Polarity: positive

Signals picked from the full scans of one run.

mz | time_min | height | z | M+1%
117.961 | 4.55 | 6.1e0 | - | -
112.014 | 4.56 | 3.1e1 | - | -
434.106 | 4.56 | 2.0e1 | - | -
756.160 | 4.56 | 1.6e1 | - | -
115.969 | 4.57 | 1.5e1 | - | -
565.170 | 4.58 | 2.0e1 | - | -
128.955 | 4.59 | 4.9e1 | - | -
117.937 | 4.59 | 7.1e0 | - | -
182.969 | 4.60 | 1.0e1 | - | -
156.963 | 4.60 | 9.6e0 | - | -
111.983 | 4.62 | 2.0e1 | - | -
141.965 | 4.63 | 5.5e1 | - | -
356.232 | 4.63 | 3.2e1 | - | -
110.018 | 4.63 | 1.4e1 | - | -
593.163 | 4.64 | 8.2e1 | - | -
559.159 | 4.64 | 2.5e1 | - | -
520.194 | 4.65 | 7.7e1 | - | -
137.067 | 4.65 | 3.3e1 | - | -
596.201 | 4.67 | 2.0e1 | - | -
344.253 | 4.68 | 1.2e1 | - | -
653.234 | 4.68 | 4.1e0 | - | -
149.049 | 4.68 | 1.0e1 | - | -
119.050 | 4.68 | 7.1e0 | - | -
111.987 | 4.70 | 2.1e1 | - | -
141.962 | 4.71 | 4.0e1 | - | -
102.098 | 4.71 | 9.1e0 | - | -
447.278 | 4.72 | 4.1e0 | - | -
597.239 | 4.73 | 6.1e0 | - | -
110.019 | 4.74 | 1.3e1 | - | -
236.934 | 4.75 | 5.1e0 | - | -
130.974 | 4.76 | 6.3e1 | - | -
100.506 | 4.77 | 1.2e1 | - | -
325.109 | 4.78 | 1.4e1 | - | -
154.997 | 4.78 | 1.3e1 | - | -
628.337 | 4.78 | 4.1e0 | - | -
130.970 | 4.79 | 6.8e1 | - | -
361.151 | 4.79 | 3.0e0 | - | -
141.966 | 4.79 | 4.2e1 | - | -
111.018 | 4.81 | 4.3e1 | - | -
111.023 | 4.82 | 5.4e1 | - | -
758.346 | 4.83 | 8.1e0 | - | -
833.248 | 4.84 | 2.8e1 | - | -
114.074 | 4.84 | 1.0e1 | - | -
110.028 | 4.85 | 1.0e1 | - | -
624.294 | 4.85 | 5.9e1 | - | -
479.097 | 4.85 | 1.0e1 | - | -
944.157 | 4.85 | 1.0e1 | - | -
112.016 | 4.86 | 2.0e1 | - | -
663.282 | 4.87 | 5.1e0 | - | -
186.964 | 4.89 | 3.9e1 | - | -
656.194 | 4.91 | 4.6e1 | - | -
112.964 | 4.91 | 1.7e1 | - | -
128.953 | 4.93 | 5.1e1 | - | -
156.964 | 4.93 | 9.1e0 | - | -
113.967 | 4.94 | 6.9e1 | - | -
139.987 | 4.94 | 1.0e1 | - | -
143.970 | 4.94 | 7.1e0 | - | -
111.022 | 4.96 | 5.7e1 | - | -
100.505 | 4.96 | 1.1e1 | - | -
110.017 | 4.96 | 1.4e1 | - | -
141.961 | 4.97 | 4.5e1 | - | -
803.235 | 4.97 | 5.4e0 | - | -
109.029 | 4.98 | 4.1e0 | - | -
700.200 | 4.99 | 3.8e1 | - | -
140.998 | 4.99 | 8.1e0 | - | -
112.023 | 5.00 | 1.7e1 | - | -
171.994 | 5.00 | 1.4e1 | - | -
594.277 | 5.01 | 5.4e1 | - | -
625.282 | 5.01 | 2.0e1 | - | -
672.167 | 5.01 | 1.1e1 | - | -
112.962 | 5.01 | 9.1e0 | - | -
145.933 | 5.02 | 1.6e1 | - | -
566.200 | 5.02 | 1.0e1 | - | -
117.939 | 5.02 | 7.1e0 | - | -
111.987 | 5.03 | 2.8e1 | - | -
565.163 | 5.03 | 2.0e1 | - | -
141.966 | 5.04 | 5.2e1 | - | -
111.519 | 5.05 | 6.1e0 | - | -
114.975 | 5.07 | 1.5e1 | - | -
155.007 | 5.07 | 1.5e1 | - | -
114.074 | 5.07 | 4.1e0 | - | -
578.157 | 5.08 | 1.0e2 | - | -
117.962 | 5.08 | 1.3e1 | - | -
102.016 | 5.08 | 5.8e0 | - | -
128.956 | 5.09 | 7.9e1 | - | -
127.969 | 5.10 | 4.1e0 | - | -
163.068 | 5.11 | 1.7e1 | - | -
110.017 | 5.12 | 1.8e1 | - | -
102.091 | 5.12 | 6.1e0 | - | -
112.013 | 5.12 | 2.5e1 | - | -
139.989 | 5.13 | 9.1e0 | - | -
802.247 | 5.14 | 3.3e1 | - | -
569.207 | 5.14 | 2.8e1 | - | -
112.970 | 5.14 | 1.1e1 | - | -
129.048 | 5.14 | 5.1e0 | - | -
775.339 | 5.14 | 4.5e0 | - | -
142.963 | 5.15 | 6.0e0 | - | -
110.021 | 5.16 | 2.1e1 | - | -
773.204 | 5.16 | 1.5e1 | - | -
115.965 | 5.16 | 1.4e1 | - | -
113.968 | 5.17 | 7.1e1 | - | -
640.212 | 5.18 | 1.6e1 | - | -
100.508 | 5.18 | 1.0e1 | - | -
434.126 | 5.20 | 2.5e1 | - | -
877.223 | 5.24 | 6.1e0 | - | -
137.987 | 5.24 | 6.1e0 | - | -
141.967 | 5.25 | 5.1e1 | - | -
891.209 | 5.25 | 3.0e1 | - | -
383.162 | 5.25 | 7.1e0 | - | -
159.983 | 5.27 | 1.2e1 | - | -
493.801 | 5.28 | 1.0e1 | - | -
522.260 | 5.29 | 7.4e1 | - | -
829.206 | 5.29 | 4.9e1 | - | -
112.015 | 5.29 | 3.1e1 | - | -
523.211 | 5.29 | 1.1e1 | - | -
588.085 | 5.30 | 7.1e1 | - | -
114.970 | 5.30 | 9.7e0 | - | -
771.248 | 5.31 | 2.7e1 | - | -
507.126 | 5.33 | 5.9e1 | - | -
100.505 | 5.34 | 1.0e1 | - | -
393.191 | 5.34 | 4.4e1 | - | -
112.965 | 5.34 | 1.3e1 | - | -
133.106 | 5.35 | 3.2e1 | - | -
191.149 | 5.35 | 3.1e1 | - | -
112.022 | 5.37 | 2.6e1 | - | -
520.236 | 5.38 | 7.1e1 | - | -
110.016 | 5.38 | 1.8e1 | - | -
139.993 | 5.40 | 1.3e1 | - | -
112.950 | 5.40 | 8.1e0 | - | -
837.247 | 5.40 | 7.1e0 | - | -
141.965 | 5.41 | 5.2e1 | - | -
154.998 | 5.41 | 2.4e1 | - | -
115.965 | 5.42 | 1.3e1 | - | -
126.964 | 5.43 | 6.1e0 | - | -
113.969 | 5.45 | 6.2e1 | - | -
236.164 | 5.45 | 7.1e0 | - | -
186.965 | 5.46 | 4.8e1 | - | -
641.208 | 5.46 | 1.1e1 | - | -
112.019 | 5.47 | 2.5e1 | - | -
128.956 | 5.48 | 6.4e1 | - | -
867.324 | 5.49 | 7.1e0 | - | -
112.971 | 5.50 | 1.5e1 | - | -
125.980 | 5.50 | 5.4e0 | - | -
113.969 | 5.51 | 8.2e1 | - | -
745.232 | 5.51 | 3.4e1 | - | -
111.023 | 5.52 | 5.6e1 | - | -
515.165 | 5.52 | 3.8e1 | - | -
115.962 | 5.52 | 1.5e1 | - | -
149.043 | 5.52 | 5.0e0 | - | -
111.019 | 5.54 | 5.6e1 | - | -
130.971 | 5.56 | 7.3e1 | - | -
158.017 | 5.56 | 1.2e1 | - | -
449.267 | 5.56 | 5.1e0 | - | -
112.018 | 5.56 | 2.3e1 | - | -
596.287 | 5.57 | 1.1e1 | - | -
667.299 | 5.58 | 4.4e0 | - | -
137.997 | 5.59 | 6.2e0 | - | -
833.246 | 5.59 | 4.1e0 | - | -
111.022 | 5.60 | 6.7e1 | - | -
113.964 | 5.62 | 6.2e1 | - | -
661.153 | 5.62 | 1.5e1 | - | -
126.959 | 5.62 | 8.1e0 | - | -
186.961 | 5.62 | 3.9e1 | - | -
100.510 | 5.62 | 1.3e1 | - | -
142.961 | 5.62 | 5.1e0 | - | -
177.055 | 5.62 | 5.1e0 | - | -
154.995 | 5.63 | 2.0e1 | - | -
115.960 | 5.63 | 1.6e1 | - | -
182.982 | 5.64 | 1.5e1 | - | -
117.958 | 5.64 | 1.2e1 | - | -
186.967 | 5.65 | 4.6e1 | - | -
563.297 | 5.66 | 8.0e0 | - | -
130.009 | 5.66 | 4.1e0 | - | -
111.984 | 5.67 | 2.8e1 | - | -
130.974 | 5.67 | 6.9e1 | - | -
129.958 | 5.67 | 5.1e0 | - | -
169.989 | 5.68 | 1.9e1 | - | -
567.212 | 5.69 | 1.9e1 | - | -
967.280 | 5.70 | 1.2e1 | - | -
114.070 | 5.70 | 6.1e0 | - | -
111.986 | 5.71 | 1.5e1 | - | -
491.118 | 5.71 | 9.4e0 | - | -
112.961 | 5.73 | 1.8e1 | - | -
303.893 | 5.73 | 8.1e0 | - | -
115.968 | 5.74 | 1.8e1 | - | -
182.989 | 5.74 | 1.1e1 | - | -
831.235 | 5.77 | 6.1e0 | - | -
114.969 | 5.78 | 1.8e1 | - | -
457.206 | 5.78 | 9.1e0 | - | -
493.181 | 5.78 | 7.1e0 | - | -
169.979 | 5.79 | 2.2e1 | - | -
186.964 | 5.80 | 4.9e1 | - | -
111.982 | 5.80 | 2.9e1 | - | -
493.137 | 5.81 | 7.0e0 | - | -
110.018 | 5.83 | 1.4e1 | - | -
114.967 | 5.83 | 9.8e0 | - | -
141.965 | 5.84 | 6.1e1 | - | -
113.968 | 5.85 | 8.2e1 | - | -
210.027 | 5.85 | 1.1e1 | - | -
186.962 | 5.86 | 4.2e1 | - | -
